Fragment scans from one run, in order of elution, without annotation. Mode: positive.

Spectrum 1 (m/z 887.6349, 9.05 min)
117.1008 ... 3; 283.9234 ... 3; 309.1888 ... 4; 310.1678 ... 4; 312.6699 ... 4; 312.6842 ... 9; 312.6999 ... 13; 312.7196 ... 10;
312.7407 ... 7; 312.7656 ... 12; 312.7958 ... 4; 351.8008 ... 3; 378.8271 ... 3; 385.2436 ... 3; 443.7762 ... 3; 455.3126 ... 100;
456.3160 ... 14; 458.8749 ... 3; 530.6540 ... 3; 614.0684 ... 3; 680.4994 ... 3

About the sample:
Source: Mus musculus
Instrument: Q Exactive
Extract: methanol-water (1:1), C18 fractions
Material: primary neuronal culture
Method: Q Exactive, C18 reverse phase, ESI positive, data-dependent MS/MS
Study: Mice neuronal culture C18-collected fractions
Keywords: Mice neuronal cultures
